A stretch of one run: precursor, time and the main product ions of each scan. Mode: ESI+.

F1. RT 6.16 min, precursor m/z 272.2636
(254.2523,1000)|(69.0712,144)
(56.0508,136)|(67.0555,124)
(55.0555,123)|(224.2411,96)
(81.0713,92)|(236.2410,82)
(95.0873,71)|(82.0667,70)
(79.0557,69)|(83.0870,66)
(57.0712,47)|(93.0716,47)
(109.1030,42)

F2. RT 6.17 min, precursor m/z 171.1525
(72.0457,1000)|(171.1522,819)
(89.0725,780)|(83.0871,228)
(55.0554,226)|(100.1138,69)

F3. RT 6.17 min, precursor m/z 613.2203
(462.2755,1000)|(126.0242,742)
(480.2861,543)|(498.2969,376)
(337.2582,342)|(209.1363,246)
(319.2477,192)|(227.1473,178)
(516.3079,167)|(199.1520,153)
(159.1198,138)|(145.1037,124)
(105.0718,118)|(157.1040,116)
(213.1673,113)|(208.0675,110)
(185.1358,108)|(119.0876,106)
(613.2117,104)|(95.0873,99)
(107.0874,99)|(81.0713,94)
(183.1201,87)|(227.1826,86)
(93.0715,85)|(133.1037,82)
(171.1199,77)|(131.0880,66)

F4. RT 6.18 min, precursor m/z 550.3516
(399.3330,1000)|(381.3227,747)
(417.3434,746)|(109.1033,229)
(95.0872,226)|(107.0874,225)
(159.1199,193)|(81.0714,183)
(145.1042,179)|(213.1681,150)
(105.0719,144)|(119.0877,143)
(67.0555,137)|(147.1194,135)
(93.0715,122)|(143.0880,113)
(131.0876,107)|(69.0713,103)
(255.2145,99)|(133.1038,97)
(363.3104,97)|(171.1195,94)
(241.1995,91)|(135.1192,91)
(161.1347,89)|(187.1521,83)
(239.1853,77)|(173.1357,76)

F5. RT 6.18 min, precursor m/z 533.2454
(130.0523,1000)|(84.0459,354)
(88.0409,186)|(462.2743,174)
(533.2424,153)|(126.0242,105)
(56.0507,89)|(105.0719,81)
(91.0558,75)|(79.0557,74)
(480.2867,68)|(119.0879,66)
(133.1033,59)|(162.0247,59)
(93.0716,56)|(81.0713,56)

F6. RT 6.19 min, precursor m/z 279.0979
(279.0978,1000)|(149.0260,676)
(219.0607,345)|(201.0501,249)
(204.0473,88)|(124.0891,83)
(108.0463,75)|(173.0544,57)
(92.0510,48)|(156.0139,48)
(57.0710,41)|(91.0559,37)

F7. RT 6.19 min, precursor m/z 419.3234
(71.0868,1000)|(149.0261,909)
(57.0712,500)|(85.1026,494)
(127.1505,62)|(245.8551,40)

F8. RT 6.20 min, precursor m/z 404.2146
(105.0718,1000)|(121.0670,418)
(93.0716,190)|(69.0349,137)
(130.0523,72)|(83.0506,62)
(85.0299,49)|(111.0462,48)
(129.0570,42)

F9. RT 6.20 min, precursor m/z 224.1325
(224.1322,1000)|(93.0716,646)
(165.0576,382)|(121.0671,245)
(91.0559,218)|(79.0557,217)
(58.0664,148)|(113.9658,126)
(60.0821,81)|(119.0514,80)
(155.9777,59)|(141.9616,58)
(159.9720,53)|(200.9757,51)
(95.0508,42)|(177.9592,30)

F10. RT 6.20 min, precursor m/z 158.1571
(112.1142,1000)|(56.0508,492)
(86.0980,442)|(102.0569,269)
(158.1568,259)|(69.0712,188)
(102.0932,124)|(70.0665,94)
(57.0712,62)|(130.1253,60)

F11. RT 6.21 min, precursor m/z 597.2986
(464.2914,1000)|(126.0243,527)
(201.1680,169)|(482.3033,149)
(107.0874,110)|(133.1034,102)
(119.0875,102)|(339.2734,93)
(93.0715,89)|(109.1031,88)
(81.0714,87)|(159.1194,86)
(105.0718,83)|(208.0674,82)
(95.0874,79)|(121.1035,79)
(149.1351,79)|(215.1828,74)
(135.1195,67)|(177.1312,65)
(67.0555,60)|(91.0561,49)
(145.1037,49)|(175.1517,43)
(157.1040,42)|(163.1513,42)

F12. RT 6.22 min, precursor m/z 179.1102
(57.0348,1000)|(179.1100,787)
(151.0784,220)|(105.0719,73)
(133.0667,44)|(137.0990,44)

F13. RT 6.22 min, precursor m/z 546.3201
(413.3121,1000)|(466.3614,604)
(395.3006,397)|(145.1039,145)
(107.0874,122)|(119.0880,102)
(95.0871,85)|(159.1198,85)
(81.0713,83)|(197.1368,83)
(97.1029,79)|(171.1202,77)
(377.2897,76)|(67.0555,60)
(131.0873,59)|(157.1043,59)
(161.1345,56)|(269.1962,53)
(109.1033,53)|(183.1204,52)
(243.1800,51)|(105.0719,50)
(147.1201,49)

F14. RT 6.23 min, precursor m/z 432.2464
(105.0719,1000)|(121.0670,256)
(93.0716,141)|(69.0348,91)

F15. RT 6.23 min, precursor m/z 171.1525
(171.1524,1000)|(72.0457,910)
(89.0726,833)|(83.0870,340)
(55.0556,229)|(100.1138,85)

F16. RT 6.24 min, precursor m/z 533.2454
(130.0523,1000)|(84.0459,429)
(88.0409,222)|(533.2455,120)
(126.0241,108)|(462.2755,100)
(119.0877,98)|(56.0507,80)
(105.0718,77)|(91.0559,76)
(162.0250,65)|(480.2867,64)
(95.0872,60)|(81.0713,57)
(93.0716,50)|(133.1037,48)
(337.2581,46)|(79.0557,44)
(67.0556,42)

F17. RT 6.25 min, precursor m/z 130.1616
(130.1614,1000)|(88.1136,561)
(87.0056,121)|(74.0977,75)
(74.0249,60)|(57.0711,60)
(84.0822,36)|(84.0459,26)

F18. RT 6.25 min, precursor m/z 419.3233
(71.0869,1000)|(149.0261,799)
(85.1027,582)|(57.0711,558)
(127.1508,84)|(97.9616,40)

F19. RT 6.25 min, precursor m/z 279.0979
(279.0978,1000)|(149.0260,768)
(219.0606,473)|(201.0500,243)
(124.0894,126)|(204.0474,117)
(108.0463,91)|(92.0510,69)
(57.0711,67)|(91.0558,56)
(156.0143,56)|(173.0548,54)
(117.0724,34)

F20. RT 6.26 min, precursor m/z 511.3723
(165.0940,1000)|(81.0713,288)
(205.1259,244)|(109.1031,195)
(95.0873,154)|(93.0715,154)
(69.0710,151)|(107.0872,140)
(439.3255,112)|(67.0555,112)
(179.0731,96)|(99.0822,93)
(203.1111,93)|(119.0878,92)
(115.0774,70)|(121.1031,68)
(137.0987,65)|(85.0666,65)
(97.0662,61)|(71.0502,60)
(191.1094,59)|(135.1194,55)
(105.0718,54)|(123.1189,54)
(135.0819,52)|(91.0552,47)
(90.0664,47)|(77.8833,46)

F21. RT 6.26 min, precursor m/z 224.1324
(224.1322,1000)|(93.0716,671)
(165.0577,391)|(79.0557,241)
(121.0669,218)|(91.0559,197)
(58.0664,133)|(60.0821,109)
(113.9660,104)|(119.0513,84)
(141.9617,61)|(155.9778,59)
(159.9720,58)|(200.9761,52)
(95.0508,48)|(105.0466,38)
(97.9705,31)|(177.9593,29)
(103.0562,27)|(53.0401,27)

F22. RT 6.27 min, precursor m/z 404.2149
(105.0718,1000)|(121.0671,378)
(93.0717,196)|(69.0348,133)
(130.0524,120)|(88.0409,79)
(147.0679,66)|(85.0298,66)
(111.0460,57)|(83.0506,49)
(129.0567,48)

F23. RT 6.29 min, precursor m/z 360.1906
(300.1681,1000)|(258.1570,538)
(130.0523,267)|(84.0460,210)
(212.1501,144)|(60.0456,113)
(67.0555,95)|(111.0282,89)
(81.0713,89)|(254.1620,87)
(88.0409,87)|(69.0712,84)
(154.1620,77)|(211.1552,69)
(105.0025,63)|(57.0712,62)
(227.1505,60)|(95.0874,58)
(81.0350,57)|(209.1395,56)
(58.9962,56)|(296.1722,55)
(122.0292,52)|(99.0282,52)
(55.0555,51)|(86.9913,51)
(56.0507,49)|(258.1325,45)

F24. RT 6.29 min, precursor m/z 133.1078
(87.1013,1000)|(86.0980,240)
(89.0036,131)|(70.0746,51)
(98.0090,47)

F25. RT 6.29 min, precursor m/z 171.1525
(72.0457,1000)|(89.0726,874)
(171.1521,753)|(83.0869,260)
(55.0555,237)|(100.1139,59)

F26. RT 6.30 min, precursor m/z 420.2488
(130.0523,1000)|(71.0868,805)
(164.0405,627)|(122.0291,608)
(149.0261,572)|(84.0457,486)
(57.0712,429)|(76.0229,315)
(85.1026,305)|(81.0715,292)
(69.0711,283)|(203.1826,226)
(95.0873,222)|(146.0299,211)
(356.2303,201)|(221.1943,183)
(67.0557,178)|(162.0243,147)
(97.1027,146)|(119.0878,145)
(55.0555,133)|(83.0868,131)
(133.1036,131)|(121.1031,124)
(107.0873,119)|(91.0560,119)
(72.0901,119)|(150.0298,116)

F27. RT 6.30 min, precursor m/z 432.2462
(105.0718,1000)|(121.0669,236)
(93.0718,107)|(69.0348,65)
(83.0508,61)|(387.1860,56)
(267.1286,42)

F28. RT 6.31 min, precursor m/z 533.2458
(130.0523,1000)|(84.0459,464)
(126.0242,183)|(88.0409,173)
(462.2765,152)|(533.2433,149)
(480.2859,115)|(337.2583,73)
(162.0248,72)|(105.0719,72)
(56.0508,70)|(91.0558,70)
(119.0877,70)|(81.0713,64)
(95.0871,58)|(79.0556,53)
(93.0717,48)|(67.0555,46)
(319.2482,45)|(122.0291,43)
(107.0872,41)

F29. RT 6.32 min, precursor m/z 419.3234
(71.0868,1000)|(149.0259,873)
(85.1027,569)|(57.0712,513)
(127.1504,65)|(167.0368,51)
(122.0297,49)|(343.1826,45)

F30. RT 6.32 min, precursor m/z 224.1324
(224.1320,1000)|(93.0716,665)
(165.0577,446)|(121.0669,235)
(79.0556,228)|(91.0559,204)
(113.9657,143)|(58.0664,130)
(60.0820,84)|(119.0515,82)
(159.9718,77)|(141.9614,69)
(155.9777,69)|(200.9758,57)
(103.0561,41)|(177.9600,36)
(77.0400,32)|(97.9705,31)
(114.9503,28)|(53.0397,27)
(56.9435,27)

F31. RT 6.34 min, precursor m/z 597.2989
(464.2910,1000)|(126.0243,418)
(482.2996,157)|(201.1679,120)
(215.1836,103)|(81.0712,93)
(121.1036,83)|(105.0716,81)
(133.1038,80)|(107.0873,79)
(208.0684,76)|(95.0871,76)
(339.2744,74)|(135.1191,70)
(149.1354,70)|(119.0879,68)
(67.0556,66)|(161.1353,65)
(147.1191,64)|(159.1195,63)
(93.0717,58)|(145.1040,49)
(173.1351,45)|(177.1301,42)
(91.0557,40)

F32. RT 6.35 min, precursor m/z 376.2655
(376.2660,1000)|(57.0712,342)
(302.1917,163)|(209.1325,89)
(292.2072,74)|(275.1803,62)
(88.0409,59)|(293.1905,54)
(218.1331,41)|(114.8872,31)
(150.0602,29)|(330.8316,28)
(292.0453,28)|(91.0501,27)
(130.0528,25)|(53.9981,24)

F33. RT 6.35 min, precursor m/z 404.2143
(105.0718,1000)|(121.0670,394)
(93.0715,227)|(69.0349,167)
(83.0507,61)|(129.0573,59)
(91.0559,54)|(111.0461,49)
(147.0679,44)|(81.0349,41)

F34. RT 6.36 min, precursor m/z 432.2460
(105.0718,1000)|(121.0670,278)
(119.0877,159)|(93.0717,110)
(133.0672,103)|(69.0347,94)
(129.0569,50)|(107.0875,48)
(135.0830,46)|(387.1870,43)

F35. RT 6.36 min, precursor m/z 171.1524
(72.0457,1000)|(171.1521,902)
(89.0725,739)|(83.0870,250)
(55.0555,216)|(100.1140,65)

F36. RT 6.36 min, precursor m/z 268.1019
(268.1015,1000)|(184.1154,361)
(212.1108,288)|(57.0711,28)
(264.7110,20)|(72.1013,19)

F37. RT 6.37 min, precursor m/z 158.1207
(112.1141,1000)|(56.0507,568)
(86.0980,447)|(102.0568,244)
(69.0712,188)|(158.1204,146)
(70.0664,102)|(102.0931,95)
(130.1251,76)|(57.0711,49)

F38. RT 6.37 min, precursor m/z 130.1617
(130.1614,1000)|(88.1137,586)
(87.0056,133)|(74.0977,76)
(57.0712,71)|(74.0251,56)
(84.0823,38)|(86.0979,29)
(78.0001,29)|(113.9657,27)
(84.0457,24)

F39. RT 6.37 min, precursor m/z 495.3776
(165.0941,1000)|(81.0715,229)
(95.0871,196)|(441.3448,195)
(109.1033,186)|(69.0712,147)
(423.3341,123)|(205.1268,108)
(93.0716,107)|(107.0874,104)
(67.0555,104)|(121.1034,82)
(149.1353,66)|(203.1114,65)
(123.1193,64)|(119.0880,61)
(137.0983,60)|(137.1348,60)
(79.0556,52)|(191.1095,47)
(55.0553,43)|(174.1081,42)

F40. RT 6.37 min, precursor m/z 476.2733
(133.0674,1000)|(297.1391,385)
(130.0523,142)|(84.0459,73)
(105.0717,72)|(279.1276,54)
(107.0877,54)|(81.0350,51)
(119.0877,42)

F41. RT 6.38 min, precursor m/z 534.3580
(383.3377,1000)|(365.3261,906)
(130.0521,439)|(81.0713,256)
(95.0872,224)|(105.0717,168)
(109.1031,156)|(69.0712,151)
(84.0459,150)|(145.1038,148)
(107.0875,145)|(159.1197,128)
(126.0240,123)|(131.0877,107)
(147.1191,105)|(253.1990,105)
(133.1030,96)|(171.1199,94)
(119.0877,92)|(93.0716,91)
(143.0872,84)|(213.1682,79)
(227.1822,75)|(88.0410,75)
(255.2150,75)|(201.1669,71)
(161.1351,71)|(401.3491,70)

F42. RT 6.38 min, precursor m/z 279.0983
(279.0979,1000)|(149.0260,578)
(219.0607,365)|(201.0500,246)
(124.0892,112)|(92.0510,75)
(108.0462,70)|(204.0473,68)
(91.0557,59)|(156.0146,40)
(173.0548,35)|(105.0719,30)
(92.0589,28)|(122.0738,24)
(117.0720,24)

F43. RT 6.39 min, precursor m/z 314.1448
(268.1014,1000)|(212.1108,121)
(286.1125,108)|(184.1153,83)

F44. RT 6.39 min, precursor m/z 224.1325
(224.1321,1000)|(93.0716,740)
(165.0576,377)|(79.0557,264)
(121.0670,228)|(91.0559,208)
(58.0664,177)|(113.9657,146)
(60.0821,90)|(155.9776,74)
(141.9608,71)|(200.9761,68)
(159.9720,68)|(119.0513,62)
(95.0508,57)|(177.9596,45)
(97.9706,35)|(105.0465,30)

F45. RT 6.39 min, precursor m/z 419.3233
(149.0260,1000)|(71.0868,999)
(57.0712,698)|(85.1027,617)
(127.1506,105)|(360.2420,47)
(69.0712,44)|(304.7490,43)

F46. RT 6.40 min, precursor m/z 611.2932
(130.0523,1000)|(84.0459,381)
(88.0409,176)|(611.2919,113)
(56.0507,88)|(91.0558,86)
(79.0556,69)|(105.0719,57)
(162.0249,57)|(67.0555,50)
(117.0720,50)|(131.0880,50)
(93.0717,43)

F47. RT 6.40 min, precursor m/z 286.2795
(268.2682,1000)|(56.0508,157)
(55.0555,134)|(238.2568,114)
(69.0711,106)|(67.0555,96)
(81.0714,76)|(79.0556,75)
(95.0873,72)|(57.0711,71)
(250.2576,69)|(83.0869,59)
(93.0716,51)|(82.0666,43)
(97.1028,42)

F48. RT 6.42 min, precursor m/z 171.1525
(72.0457,1000)|(171.1524,869)
(89.0725,820)|(83.0869,260)
(55.0555,228)|(100.1138,68)

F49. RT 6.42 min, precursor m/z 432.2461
(105.0718,1000)|(121.0672,298)
(133.0673,143)|(93.0716,121)
(69.0348,118)|(119.0875,69)
(130.0521,64)|(267.1270,61)
(134.0707,40)

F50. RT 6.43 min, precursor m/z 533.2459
(130.0523,1000)|(84.0459,328)
(462.2764,314)|(533.2438,222)
(88.0408,214)|(480.2843,201)
(126.0243,192)|(119.0877,117)
(337.2570,114)|(95.0871,92)
(79.0555,89)|(209.1361,89)
(162.0247,80)|(105.0716,75)
(81.0714,72)|(69.0712,62)
(159.1194,61)|(93.0714,59)
(199.1512,54)|(56.0508,54)
(233.8009,53)|(189.1667,53)
(171.1201,49)|(319.2476,49)
(131.0868,49)|(91.0557,48)
(249.2256,48)|(315.1499,47)

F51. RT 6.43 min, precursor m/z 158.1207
(112.1141,1000)|(56.0507,506)
(86.0979,408)|(102.0568,282)
(69.0712,198)|(158.1204,160)
(70.0664,104)|(130.1250,73)
(102.0933,72)

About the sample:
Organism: Mus musculus
Mass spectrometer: Q Exactive
Data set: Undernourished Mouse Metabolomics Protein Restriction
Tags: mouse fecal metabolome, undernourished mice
